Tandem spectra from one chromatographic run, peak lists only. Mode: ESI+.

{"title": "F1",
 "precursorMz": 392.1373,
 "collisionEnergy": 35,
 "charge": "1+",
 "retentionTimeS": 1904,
 "peakList": [[212.1163, 100.0], [230.0508, 82.3], [148.9141, 33.0], [374.1843, 22.6], [166.0424, 17.6], [278.9861, 13.9], [166.9995, 12.5], [245.1414, 9.7], [356.2630, 8.5], [140.9316, 6.0], [184.0365, 5.4], [347.1462, 4.5], [236.0860, 3.8], [254.2172, 2.8]]}

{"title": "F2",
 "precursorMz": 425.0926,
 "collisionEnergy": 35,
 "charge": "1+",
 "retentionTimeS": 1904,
 "peakList": [[407.2267, 100.0], [217.1153, 87.8], [406.4437, 29.7], [181.0726, 25.9], [199.0326, 24.7], [235.2299, 15.8], [415.1378, 14.6], [307.9684, 9.1], [263.2986, 8.6], [259.8887, 8.2], [280.8873, 7.8], [303.2711, 6.8], [276.3045, 6.3], [278.2603, 5.9]]}

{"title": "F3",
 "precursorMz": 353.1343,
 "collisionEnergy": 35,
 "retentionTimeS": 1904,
 "peakList": [[335.1703, 100.0], [249.1380, 18.7], [336.1810, 16.5], [317.1886, 5.1], [231.0669, 4.1], [182.0195, 2.3]]}

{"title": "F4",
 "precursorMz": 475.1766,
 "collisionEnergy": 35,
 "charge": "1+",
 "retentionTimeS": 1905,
 "peakList": [[327.1414, 100.0], [328.1577, 60.4], [345.1478, 23.9], [456.3142, 19.8], [346.1921, 15.6], [457.2337, 12.1]]}

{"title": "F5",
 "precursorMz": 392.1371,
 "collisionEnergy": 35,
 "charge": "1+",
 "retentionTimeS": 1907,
 "peakList": [[212.0816, 100.0], [230.0373, 96.1], [149.0092, 30.1], [374.2528, 17.1], [166.0467, 14.4], [279.0314, 10.3], [167.0144, 10.3], [356.2249, 8.2], [347.2255, 5.9], [245.1183, 5.7], [140.9410, 5.6], [184.0832, 5.4], [236.0631, 5.2], [373.2101, 4.9]]}

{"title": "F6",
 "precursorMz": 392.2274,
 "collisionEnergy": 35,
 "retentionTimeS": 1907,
 "peakList": [[212.0034, 100.0], [230.0146, 99.1], [374.2589, 18.5], [148.9631, 16.2], [166.0101, 15.1], [167.0592, 9.0], [245.2008, 8.4], [356.2371, 5.4], [184.0524, 4.9], [141.0132, 4.4], [254.1338, 4.2], [338.2557, 3.6], [348.1538, 3.6], [326.2847, 3.3]]}

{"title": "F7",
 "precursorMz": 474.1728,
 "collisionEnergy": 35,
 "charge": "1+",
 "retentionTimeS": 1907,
 "peakList": [[327.2050, 100.0], [328.1768, 50.1], [345.1485, 31.4], [456.2526, 20.4], [346.2426, 12.1], [457.1802, 10.5]]}

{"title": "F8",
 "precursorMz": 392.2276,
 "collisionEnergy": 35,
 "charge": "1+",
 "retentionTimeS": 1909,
 "peakList": [[211.9939, 100.0], [230.0331, 76.9], [374.1522, 20.6], [148.9794, 19.4], [166.9958, 12.1], [166.0591, 11.8], [245.0964, 9.4], [140.9650, 7.7], [279.0851, 7.1], [184.0104, 5.7], [356.3064, 4.9], [326.3111, 3.9], [149.9362, 3.7], [348.1321, 3.0]]}

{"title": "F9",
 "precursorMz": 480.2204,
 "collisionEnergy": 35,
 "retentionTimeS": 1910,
 "peakList": [[395.1329, 100.0], [377.3687, 44.9], [248.0550, 8.3], [333.2348, 5.1], [462.2236, 3.3]]}

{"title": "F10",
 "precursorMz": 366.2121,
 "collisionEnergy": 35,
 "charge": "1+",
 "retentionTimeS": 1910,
 "peakList": [[348.2094, 100.0], [330.3363, 22.7], [349.0811, 3.6], [356.9595, 2.9], [320.1331, 2.7], [357.8927, 2.6], [168.9671, 2.2], [322.1352, 2.0]]}

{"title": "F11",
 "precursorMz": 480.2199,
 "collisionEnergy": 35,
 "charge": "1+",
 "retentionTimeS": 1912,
 "peakList": [[395.1986, 100.0], [377.2721, 46.4], [248.2023, 7.9], [462.2730, 2.9], [333.2643, 2.9]]}

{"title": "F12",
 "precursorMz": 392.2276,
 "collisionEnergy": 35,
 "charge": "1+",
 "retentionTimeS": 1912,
 "peakList": [[212.0960, 100.0], [230.0229, 88.0], [374.3078, 18.1], [148.9998, 16.0], [167.1182, 12.4], [166.0010, 11.3], [245.1692, 9.1], [356.3814, 7.3], [183.9281, 6.0], [236.1830, 4.1], [140.9428, 4.0], [254.1611, 3.6], [278.8938, 3.0], [347.2585, 3.0]]}

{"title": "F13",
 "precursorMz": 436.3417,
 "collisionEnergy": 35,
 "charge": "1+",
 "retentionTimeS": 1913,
 "peakList": [[391.0546, 100.0], [390.2884, 12.1], [274.2183, 9.2], [418.2636, 5.4], [260.9085, 5.1], [149.0837, 4.4], [288.9546, 3.9], [233.9524, 3.7], [400.2916, 3.0], [301.1944, 2.9], [350.1512, 2.8], [335.0894, 2.7], [412.0059, 2.5], [361.0956, 2.5]]}

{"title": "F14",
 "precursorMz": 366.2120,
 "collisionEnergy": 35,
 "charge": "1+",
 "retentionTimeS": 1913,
 "peakList": [[348.3021, 100.0], [320.0516, 4.5], [150.8353, 2.5], [278.0201, 2.1]]}

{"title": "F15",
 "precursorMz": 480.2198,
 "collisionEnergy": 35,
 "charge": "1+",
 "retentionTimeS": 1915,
 "peakList": [[395.1597, 100.0], [377.3007, 47.1], [248.1734, 10.2], [333.1768, 4.2], [462.2130, 2.1]]}

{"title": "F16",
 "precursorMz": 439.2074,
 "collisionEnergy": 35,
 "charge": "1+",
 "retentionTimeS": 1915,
 "peakList": [[249.0982, 100.0], [250.2073, 7.5], [217.1192, 2.0]]}

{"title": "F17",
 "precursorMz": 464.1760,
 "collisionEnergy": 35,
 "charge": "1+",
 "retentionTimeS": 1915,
 "peakList": [[335.2643, 100.0], [332.2769, 74.2], [315.0119, 37.0], [261.0221, 30.6], [445.9774, 29.2], [418.8869, 22.8], [295.0399, 22.2], [258.7538, 15.0], [398.0982, 15.0], [176.9491, 14.3], [302.0707, 14.0], [150.0138, 12.8], [256.0206, 10.7], [454.7750, 10.7]]}

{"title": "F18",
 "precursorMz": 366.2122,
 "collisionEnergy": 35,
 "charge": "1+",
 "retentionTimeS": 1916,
 "peakList": [[348.1844, 100.0], [330.2207, 16.7], [356.9854, 10.8], [330.9661, 8.9], [349.0933, 4.8], [357.7396, 3.5], [306.0010, 2.7], [296.1639, 2.6], [313.0939, 2.6], [282.2197, 2.1]]}

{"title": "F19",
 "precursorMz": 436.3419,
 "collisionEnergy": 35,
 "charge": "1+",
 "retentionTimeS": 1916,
 "peakList": [[391.1015, 100.0], [418.1640, 19.8], [406.4204, 3.1], [290.1953, 2.8], [273.1407, 2.7], [313.2069, 2.3]]}

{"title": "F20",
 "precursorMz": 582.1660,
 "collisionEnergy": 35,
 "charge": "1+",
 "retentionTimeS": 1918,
 "peakList": [[353.0128, 100.0], [249.0974, 78.4], [230.9799, 45.4], [389.0041, 44.1], [207.0862, 43.2], [406.2787, 21.3], [335.0372, 18.9], [407.1589, 16.2], [188.9951, 15.6], [442.0634, 14.1], [370.9673, 12.6], [323.0365, 10.1], [563.3152, 7.6], [317.0262, 7.4]]}

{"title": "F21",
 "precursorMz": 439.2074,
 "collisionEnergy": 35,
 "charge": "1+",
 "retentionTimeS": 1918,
 "peakList": [[249.1129, 100.0], [250.2141, 7.1], [217.0870, 2.2]]}

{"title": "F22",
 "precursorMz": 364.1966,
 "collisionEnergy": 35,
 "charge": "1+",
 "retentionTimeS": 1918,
 "peakList": [[184.8936, 100.0], [346.3422, 96.5], [167.0938, 61.7], [347.2070, 34.5], [283.1991, 16.0], [318.9510, 13.7], [202.0920, 12.4], [304.0626, 10.9], [323.4025, 10.3], [115.0076, 10.2], [264.7318, 10.1], [326.3098, 9.4], [120.8860, 9.4], [257.1592, 7.9]]}

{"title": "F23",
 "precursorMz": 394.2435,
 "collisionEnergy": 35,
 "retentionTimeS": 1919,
 "peakList": [[214.1133, 100.0], [232.1462, 97.3], [151.0461, 78.2], [376.1873, 39.2], [190.8977, 25.9], [162.8692, 25.3], [133.0650, 20.9], [377.0776, 15.0], [145.1076, 13.7], [265.3170, 13.1], [334.3962, 13.1], [230.2705, 13.0], [349.1685, 10.8], [165.9074, 10.7]]}

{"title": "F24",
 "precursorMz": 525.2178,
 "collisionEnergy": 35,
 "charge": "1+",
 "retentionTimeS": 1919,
 "peakList": [[507.2735, 100.0], [345.1442, 39.6], [349.1663, 38.9], [504.8057, 32.7], [363.1401, 20.0], [444.5206, 15.9], [501.2560, 10.1], [237.2786, 10.0], [506.1237, 9.5], [392.2196, 9.0], [242.7235, 9.0], [450.4029, 8.5], [471.3798, 8.4], [309.1890, 7.9]]}

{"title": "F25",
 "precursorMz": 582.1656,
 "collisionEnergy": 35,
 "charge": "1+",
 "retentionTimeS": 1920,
 "peakList": [[353.0618, 100.0], [249.0499, 92.7], [388.9603, 73.2], [231.0403, 51.6], [207.1024, 41.6], [407.0696, 25.2], [335.0649, 17.9], [442.1484, 17.6], [189.0128, 16.7], [405.2427, 11.4], [563.6308, 10.3], [317.1104, 9.4], [371.0913, 8.3], [323.0923, 7.9]]}

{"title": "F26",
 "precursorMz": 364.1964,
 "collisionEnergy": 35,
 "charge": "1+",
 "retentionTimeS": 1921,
 "peakList": [[167.1195, 100.0], [184.9930, 74.0], [346.1829, 25.8], [139.1301, 21.0], [347.1095, 20.0], [121.0443, 12.4], [319.2316, 11.6], [268.2874, 9.2], [202.1335, 9.2], [186.9448, 9.1], [354.7998, 8.1], [332.6808, 7.9], [320.2247, 7.8], [289.1843, 6.9]]}

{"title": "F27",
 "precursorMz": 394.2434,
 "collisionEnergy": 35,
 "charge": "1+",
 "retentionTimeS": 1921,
 "peakList": [[150.9951, 100.0], [214.0987, 96.3], [232.0748, 84.9], [376.2602, 36.7], [133.0809, 29.8], [168.2005, 29.8], [162.8463, 26.0], [212.0261, 25.0], [190.8896, 19.3], [384.8613, 16.5], [230.0838, 16.2], [265.1685, 15.6], [213.0416, 14.3], [330.6515, 14.0]]}

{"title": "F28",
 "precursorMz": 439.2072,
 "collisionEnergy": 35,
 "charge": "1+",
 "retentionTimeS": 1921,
 "peakList": [[249.1099, 100.0], [250.2338, 8.6]]}

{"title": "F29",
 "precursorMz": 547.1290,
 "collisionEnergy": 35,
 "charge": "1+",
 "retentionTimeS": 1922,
 "peakList": [[529.3082, 100.0], [399.4307, 31.7], [417.2621, 30.4], [511.3433, 28.8], [378.9897, 25.2], [518.6320, 19.7], [240.2227, 19.2], [530.4698, 19.2], [366.2040, 19.2], [483.9626, 17.5], [385.3450, 16.6], [230.8652, 16.6], [328.7575, 15.8], [538.4338, 14.0]]}

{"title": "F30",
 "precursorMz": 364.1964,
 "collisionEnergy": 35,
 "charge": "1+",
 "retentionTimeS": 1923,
 "peakList": [[167.0768, 100.0], [184.9446, 68.0], [328.0836, 13.2], [139.0976, 12.9], [346.3282, 11.5], [322.6914, 11.0], [329.1513, 10.8], [347.1073, 8.6], [301.0589, 8.2], [283.1613, 8.0], [286.0992, 6.8], [354.6647, 6.4], [198.0119, 5.8], [351.8702, 5.4]]}

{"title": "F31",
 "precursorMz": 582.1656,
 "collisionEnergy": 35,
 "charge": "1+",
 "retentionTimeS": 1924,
 "peakList": [[353.0564, 100.0], [207.1387, 55.9], [249.0919, 55.2], [231.0219, 47.0], [389.1560, 36.4], [564.3032, 22.6], [405.4855, 17.8], [323.1064, 17.3], [406.2645, 15.9], [406.9970, 15.6], [317.1672, 14.1], [335.2560, 13.4], [442.2010, 13.3], [563.2587, 12.7]]}

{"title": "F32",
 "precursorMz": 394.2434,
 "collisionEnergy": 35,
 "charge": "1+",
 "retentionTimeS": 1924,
 "peakList": [[214.0660, 100.0], [151.0414, 87.8], [232.1080, 85.1], [376.1205, 62.6], [133.0039, 46.5], [312.9990, 29.3], [169.0263, 22.9], [330.8199, 19.7], [230.1271, 18.9], [384.8118, 16.7], [364.2489, 16.0], [162.9170, 15.8], [363.1383, 15.2], [212.1625, 14.2]]}

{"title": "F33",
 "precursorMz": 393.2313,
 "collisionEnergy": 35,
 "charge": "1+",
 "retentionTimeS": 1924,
 "peakList": [[213.1052, 100.0], [231.0670, 93.1], [212.0184, 54.5], [230.1029, 46.0], [375.0774, 30.9], [167.0799, 26.9], [234.1517, 25.4], [139.1555, 12.4], [166.1263, 12.1], [148.9912, 10.7], [349.0876, 8.8], [235.2403, 8.8], [168.0174, 8.1], [383.8073, 7.9]]}

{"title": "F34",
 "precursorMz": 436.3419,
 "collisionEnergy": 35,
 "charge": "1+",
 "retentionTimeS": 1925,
 "peakList": [[391.1726, 100.0], [390.4812, 14.2], [418.1219, 10.3], [273.9439, 7.8], [419.2158, 5.2], [378.2451, 4.3], [272.2180, 3.6], [289.0589, 3.6], [371.8423, 3.1], [421.9926, 2.7], [400.4181, 2.2], [427.3327, 2.1]]}

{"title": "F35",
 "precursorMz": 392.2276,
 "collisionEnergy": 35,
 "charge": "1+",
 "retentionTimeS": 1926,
 "peakList": [[213.0719, 100.0], [231.0658, 88.4], [167.1297, 66.0], [212.0432, 65.4], [375.2434, 57.7], [234.0381, 39.9], [230.0876, 34.9], [235.1861, 29.0], [168.0757, 26.4], [347.1270, 18.7], [237.2298, 13.1], [305.1751, 12.1], [149.9805, 10.5], [373.1173, 10.2]]}

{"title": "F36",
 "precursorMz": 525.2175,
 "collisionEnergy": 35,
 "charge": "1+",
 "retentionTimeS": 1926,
 "peakList": [[507.3072, 100.0], [345.2922, 53.4], [349.2006, 39.7], [327.1778, 36.9], [363.0986, 24.6], [494.5145, 21.2], [392.2248, 19.9], [516.7908, 13.7], [502.1149, 10.9], [393.3062, 8.2], [450.4484, 7.5], [511.3732, 7.5], [507.9539, 7.5], [451.8045, 6.8]]}

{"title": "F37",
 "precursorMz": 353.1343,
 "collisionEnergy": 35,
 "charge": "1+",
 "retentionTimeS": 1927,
 "peakList": [[335.1483, 100.0], [336.1335, 17.8], [182.0585, 4.2], [343.8940, 3.9]]}

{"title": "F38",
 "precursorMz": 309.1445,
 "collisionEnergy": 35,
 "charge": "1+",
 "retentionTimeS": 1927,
 "peakList": [[146.9337, 100.0], [129.9825, 13.8], [291.1201, 8.9], [126.9545, 3.7], [293.9094, 3.4], [277.1581, 2.5], [175.1271, 2.3], [162.9610, 2.1]]}

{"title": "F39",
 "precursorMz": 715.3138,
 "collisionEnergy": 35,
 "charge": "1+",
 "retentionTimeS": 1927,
 "peakList": [[369.2878, 100.0], [670.5676, 26.6], [705.6927, 20.3], [310.0804, 17.1], [600.5313, 13.0], [525.0980, 11.4], [669.5208, 11.4], [426.4338, 10.6], [550.3864, 10.5], [511.1296, 10.5], [682.3774, 10.5], [354.8842, 9.8], [609.1575, 8.1]]}

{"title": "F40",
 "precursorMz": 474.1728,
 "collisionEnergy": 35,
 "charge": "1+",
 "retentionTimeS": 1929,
 "peakList": [[327.1824, 100.0], [345.2183, 23.3], [456.2745, 22.6]]}

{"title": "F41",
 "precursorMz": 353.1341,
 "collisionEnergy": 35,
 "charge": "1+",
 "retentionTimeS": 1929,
 "peakList": [[335.1982, 100.0], [336.1274, 17.5]]}

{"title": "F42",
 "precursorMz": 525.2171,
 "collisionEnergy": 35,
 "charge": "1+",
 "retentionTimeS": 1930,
 "peakList": [[507.2700, 100.0], [349.2416, 82.6], [513.6745, 34.8], [465.2595, 21.1], [439.2141, 18.6], [512.7203, 14.8], [427.4067, 11.1], [481.0708, 10.4], [437.2609, 9.6], [454.2328, 9.0], [315.3589, 8.9], [386.1950, 8.9], [327.0594, 8.3], [489.2745, 7.3]]}

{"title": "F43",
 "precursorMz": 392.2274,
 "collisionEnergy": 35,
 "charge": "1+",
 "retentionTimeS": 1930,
 "peakList": [[234.0333, 100.0], [375.2948, 56.5], [167.0038, 49.3], [212.9411, 30.9], [212.0494, 24.4], [347.0726, 24.0], [231.1599, 23.1], [167.8246, 17.4], [349.0513, 15.6], [259.1731, 11.6], [350.3852, 10.5], [381.1045, 9.9], [235.0836, 9.9], [365.2952, 9.1]]}

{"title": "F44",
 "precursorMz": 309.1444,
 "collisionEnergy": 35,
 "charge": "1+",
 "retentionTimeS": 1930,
 "peakList": [[147.0111, 100.0], [130.0500, 12.2], [291.1416, 10.5], [292.2479, 2.2], [180.2107, 2.1], [126.9926, 2.1]]}

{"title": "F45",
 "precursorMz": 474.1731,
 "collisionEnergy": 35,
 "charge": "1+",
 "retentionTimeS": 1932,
 "peakList": [[327.2040, 100.0], [345.2388, 23.0], [456.2804, 19.2]]}

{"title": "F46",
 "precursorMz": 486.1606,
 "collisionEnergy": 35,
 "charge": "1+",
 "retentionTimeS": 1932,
 "peakList": [[354.2530, 100.0]]}

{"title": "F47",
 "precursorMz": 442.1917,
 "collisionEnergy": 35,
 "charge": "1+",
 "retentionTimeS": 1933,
 "peakList": [[338.9818, 100.0], [321.0005, 89.1], [251.2143, 42.2], [424.4717, 24.7], [248.9530, 19.8], [423.1164, 8.4], [396.2821, 7.1], [222.0758, 6.5], [367.4039, 6.5], [230.9927, 5.9], [319.8402, 5.5], [162.9475, 5.5], [250.0402, 5.5], [398.9036, 5.3]]}

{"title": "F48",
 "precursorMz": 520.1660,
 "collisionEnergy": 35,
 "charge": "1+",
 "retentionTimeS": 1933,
 "peakList": [[320.8892, 100.0], [338.9414, 68.6], [484.5720, 32.9], [502.4628, 30.8], [162.8528, 28.1], [308.9351, 24.7], [164.8973, 19.0], [485.3356, 15.8], [391.2169, 15.1], [323.0844, 14.5], [510.8112, 10.5], [388.2121, 7.7], [389.2121, 6.8], [326.8721, 5.5]]}

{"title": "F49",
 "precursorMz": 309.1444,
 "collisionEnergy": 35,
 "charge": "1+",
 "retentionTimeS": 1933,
 "peakList": [[146.9946, 100.0], [291.1637, 23.3], [129.9667, 18.0], [262.9608, 5.7], [299.8461, 4.7], [126.9390, 3.5], [175.1212, 2.9], [165.0813, 2.4], [279.0221, 2.0]]}

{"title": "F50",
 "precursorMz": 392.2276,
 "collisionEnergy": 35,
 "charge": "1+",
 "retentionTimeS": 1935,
 "peakList": [[148.9404, 100.0], [234.1977, 97.9], [166.9702, 78.2], [230.0248, 62.9], [212.1163, 59.3], [374.3195, 25.1], [139.0949, 17.2], [375.2060, 12.3], [382.8515, 10.7], [278.9828, 9.4], [150.0062, 8.7], [348.2300, 8.3], [235.1096, 7.8], [364.2463, 6.7]]}

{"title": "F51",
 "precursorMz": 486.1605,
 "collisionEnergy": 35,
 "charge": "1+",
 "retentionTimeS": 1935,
 "peakList": [[354.1723, 100.0]]}

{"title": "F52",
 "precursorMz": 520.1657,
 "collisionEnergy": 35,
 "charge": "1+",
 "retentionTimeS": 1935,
 "peakList": [[320.9659, 100.0], [338.8395, 65.4], [309.0388, 64.6], [484.8839, 40.6], [323.0861, 21.8], [502.8159, 20.0], [502.1243, 19.6], [147.0318, 19.4], [165.0349, 15.3], [320.3014, 12.8], [162.9150, 12.4], [391.2841, 6.4], [356.1567, 5.7], [358.0907, 5.6]]}

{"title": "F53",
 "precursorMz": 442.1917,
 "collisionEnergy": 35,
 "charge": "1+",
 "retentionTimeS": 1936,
 "peakList": [[338.8829, 100.0], [321.1458, 35.0], [424.4173, 19.1], [249.1926, 15.2], [251.2120, 6.6], [250.1693, 5.4], [356.1771, 5.4], [396.7761, 3.8], [389.0517, 3.8], [293.1434, 3.1]]}

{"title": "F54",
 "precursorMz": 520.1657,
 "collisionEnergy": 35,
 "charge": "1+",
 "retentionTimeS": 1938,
 "peakList": [[320.9799, 100.0], [339.0300, 59.2], [309.0453, 58.9], [323.1418, 38.5], [484.8340, 27.8], [502.8854, 21.5], [165.0776, 18.9], [502.2197, 17.0], [162.9313, 16.4], [344.1209, 13.7], [338.3376, 12.9], [146.8529, 10.1], [303.0059, 7.1], [333.2606, 5.0]]}

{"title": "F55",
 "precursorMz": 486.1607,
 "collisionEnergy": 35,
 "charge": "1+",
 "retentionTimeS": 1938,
 "peakList": [[354.1865, 100.0], [192.0249, 2.1]]}

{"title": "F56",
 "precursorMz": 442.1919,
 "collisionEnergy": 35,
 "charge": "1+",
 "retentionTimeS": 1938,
 "peakList": [[338.8659, 100.0], [320.9703, 50.6], [433.1762, 5.7], [424.1866, 5.0], [367.8566, 4.8], [249.1082, 4.8], [163.0365, 4.5], [215.2277, 4.4], [411.2060, 4.1], [406.3264, 3.3], [398.7368, 3.1], [232.8623, 3.1], [356.1809, 3.0], [425.1099, 2.8]]}

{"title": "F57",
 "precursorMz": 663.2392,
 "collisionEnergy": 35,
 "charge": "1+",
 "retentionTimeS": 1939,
 "peakList": [[525.3057, 100.0], [526.3389, 11.2], [249.2152, 8.2], [495.3842, 3.7], [347.2704, 2.9], [305.2169, 2.3], [451.2274, 2.1]]}

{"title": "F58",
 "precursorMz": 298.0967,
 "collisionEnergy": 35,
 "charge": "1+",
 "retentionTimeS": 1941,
 "peakList": [[135.9373, 100.0], [239.0674, 9.4], [162.9773, 6.1], [253.1705, 3.1], [168.1342, 2.9]]}

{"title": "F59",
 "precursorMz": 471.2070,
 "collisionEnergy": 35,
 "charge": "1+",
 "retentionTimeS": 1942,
 "peakList": [[453.2289, 100.0], [452.2273, 56.2], [233.2505, 31.3], [337.0704, 19.2], [457.2879, 18.1], [434.4544, 16.1], [245.0148, 15.1], [309.0453, 14.0], [456.3129, 11.9], [436.3561, 11.0], [357.4287, 11.0], [356.1973, 10.0], [338.6906, 9.0], [385.1718, 9.0]]}

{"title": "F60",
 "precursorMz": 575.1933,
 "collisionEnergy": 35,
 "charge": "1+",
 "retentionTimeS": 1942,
 "peakList": [[281.0574, 100.0], [556.2183, 3.8], [456.2361, 3.6], [557.1917, 3.6], [438.2327, 2.4], [539.6235, 2.2], [485.4319, 2.1], [267.1816, 2.1]]}

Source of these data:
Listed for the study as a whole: Petroselinum crispum, blank sample
Mass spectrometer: LTQ-FT (Thermo Fisher Scientific)
Sample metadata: organism: Petroselinum crispum; tissue: root; treatment: cultivation shelf grown
Dataset: LC-MS analysis of parsley
